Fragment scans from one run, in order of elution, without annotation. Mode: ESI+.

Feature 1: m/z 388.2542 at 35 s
89.0589: 76
107.0731: 5
131.0721: 6
133.0843: 74
161.1300: 5
177.1111: 40
221.1383: 13
283.1740: 8
371.2244: 100
372.2209: 15

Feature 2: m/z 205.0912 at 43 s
86.0597: 6
101.0620: 6
139.0517: 12
161.0667: 6
179.0066: 7
181.0148: 6
181.0376: 12
182.0456: 6
188.0688: 9
205.0887: 100

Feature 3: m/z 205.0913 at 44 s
139.0570: 8
145.0197: 10
146.0611: 10
161.0639: 12
181.0339: 9
181.9577: 9
182.9819: 7
183.0803: 16
188.0640: 14
205.0912: 100

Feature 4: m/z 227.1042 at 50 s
122.9605: 8
135.9478: 12
153.9557: 7
163.0258: 7
181.0339: 8
181.9521: 16
189.0446: 7
204.9695: 15
207.0527: 11
227.1050: 100

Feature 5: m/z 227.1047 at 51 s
116.9693: 7
136.9498: 9
159.9652: 7
174.0816: 9
179.9825: 10
181.0414: 8
181.9521: 10
205.0890: 15
207.0525: 12
227.1036: 100

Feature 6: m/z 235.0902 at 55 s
89.0611: 10
147.0379: 20
159.0440: 10
160.0446: 25
161.0662: 10
182.0593: 34
203.9393: 10
204.0733: 10
213.0791: 15
235.0911: 100

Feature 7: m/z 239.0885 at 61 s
89.0581: 31
112.0738: 11
171.9270: 12
204.9385: 11
205.9035: 13
213.9156: 15
215.0202: 19
220.0582: 14
221.1146: 14
239.0891: 100

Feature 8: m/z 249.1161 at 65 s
100.9908: 8
106.0294: 8
107.0832: 8
124.0384: 23
125.0399: 16
161.0663: 8
163.0278: 12
181.0427: 10
225.0653: 9
249.1201: 100

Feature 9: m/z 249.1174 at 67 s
78.0361: 10
80.0515: 6
118.9941: 7
124.0381: 48
160.0548: 6
161.0658: 6
175.0545: 6
210.9169: 6
222.0152: 8
249.1156: 100

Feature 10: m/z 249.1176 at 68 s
106.0284: 5
107.0480: 3
124.0395: 21
125.0428: 3
144.0393: 5
161.0630: 3
166.9777: 3
178.0431: 3
205.0483: 3
249.1169: 100

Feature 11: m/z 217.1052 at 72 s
127.0799: 13
134.8898: 10
153.1052: 8
160.0695: 9
164.9037: 8
166.9861: 8
173.0817: 10
211.0288: 10
215.0793: 10
217.1038: 100

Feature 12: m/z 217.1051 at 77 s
84.9605: 11
107.0804: 9
146.9638: 12
146.9919: 32
155.0698: 24
194.9456: 10
199.0958: 20
201.9220: 10
212.0263: 10
217.1046: 100

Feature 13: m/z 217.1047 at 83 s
104.9642: 9
106.9637: 9
128.1089: 13
173.0842: 12
182.9110: 12
192.9792: 12
201.0996: 11
210.9984: 10
212.9367: 13
217.1043: 100

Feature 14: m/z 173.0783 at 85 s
84.9590: 100
102.9695: 26
112.9543: 6
139.9608: 10
142.9631: 11
148.9773: 7
150.0140: 15
155.9990: 7
173.0787: 81

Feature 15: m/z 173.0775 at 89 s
84.9594: 100
85.9463: 13
102.9680: 17
116.0089: 13
148.9835: 18
149.9613: 22
150.0189: 38
155.1095: 16
167.9511: 13
173.0801: 26

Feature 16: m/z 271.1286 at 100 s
118.9984: 13
138.0292: 11
146.0568: 12
163.0259: 12
181.0413: 12
207.0557: 12
208.0571: 11
233.0674: 20
245.8908: 15
271.1312: 100

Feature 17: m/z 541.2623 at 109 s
97.1058: 2
331.8034: 2
414.7813: 3
437.2274: 3
452.8034: 2
481.2591: 33
482.2690: 8
498.7234: 3
539.2655: 100
541.2613: 78

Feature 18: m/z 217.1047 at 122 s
84.9600: 15
87.0431: 8
102.9738: 8
170.0205: 6
184.1320: 14
188.9712: 9
198.1826: 9
198.8998: 5
217.1038: 100

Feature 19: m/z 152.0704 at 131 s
122.9686: 9
124.0374: 33
152.0718: 100

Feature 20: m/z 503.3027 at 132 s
87.0402: 12
89.0605: 82
131.0720: 12
133.0866: 100
177.1109: 24
364.8417: 12
371.2518: 12
372.7762: 12
478.3878: 17
503.3022: 18

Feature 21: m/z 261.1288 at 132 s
115.0534: 12
190.9628: 12
229.0357: 10
233.0656: 13
241.9231: 14
243.1715: 15
246.9763: 20
249.9125: 10
259.1083: 13
261.1281: 100

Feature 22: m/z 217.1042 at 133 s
115.0738: 10
116.9326: 11
134.9424: 9
169.9503: 9
176.9889: 8
180.9984: 9
190.9624: 12
195.9886: 21
215.1230: 10
217.1037: 100

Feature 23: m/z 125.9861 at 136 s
84.9598: 100
102.9699: 27

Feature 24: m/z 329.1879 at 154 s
89.0592: 100
90.0614: 6
131.0680: 6
133.0847: 57
144.0771: 32
166.0906: 29
167.0964: 8
175.0966: 8
177.1133: 22
221.1355: 14

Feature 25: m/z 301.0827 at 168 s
78.0336: 11
80.0508: 3
96.0440: 4
106.0287: 44
107.0322: 5
124.0387: 100
125.0406: 13
301.0813: 16

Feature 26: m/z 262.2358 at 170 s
88.0735: 12
125.0916: 7
156.1776: 7
193.1332: 8
200.1996: 27
203.1020: 7
242.0495: 16
244.2250: 9
245.9437: 7
262.2366: 100

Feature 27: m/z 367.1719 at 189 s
107.0844: 5
111.0507: 5
123.0821: 7
133.0873: 7
135.1198: 6
165.1313: 10
213.0632: 4
247.1320: 7
307.1499: 45
367.1693: 100

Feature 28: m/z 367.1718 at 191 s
79.0555: 18
81.0688: 18
151.1096: 10
243.1975: 13
253.1105: 12
267.0725: 13
307.1089: 11
307.1536: 30
365.1567: 19
367.1693: 100

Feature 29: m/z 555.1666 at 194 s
78.0339: 9
96.0431: 4
106.0282: 42
124.0385: 64
125.0441: 3
131.0680: 2
133.0854: 2
229.0564: 2
406.1030: 100
407.1061: 10

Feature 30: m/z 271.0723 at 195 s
78.0334: 24
80.0502: 3
106.0282: 58
118.0540: 3
124.0380: 100
125.0372: 5
161.1338: 3
199.0867: 4
229.0604: 10
269.1374: 3

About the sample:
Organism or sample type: Homo sapiens
Acquired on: maXis
Study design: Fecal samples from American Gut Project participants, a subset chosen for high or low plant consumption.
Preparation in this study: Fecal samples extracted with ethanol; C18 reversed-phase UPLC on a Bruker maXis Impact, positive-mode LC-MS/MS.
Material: feces
Method: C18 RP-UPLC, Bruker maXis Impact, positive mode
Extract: ethanol
Data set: AGP high/low plant consumption subset
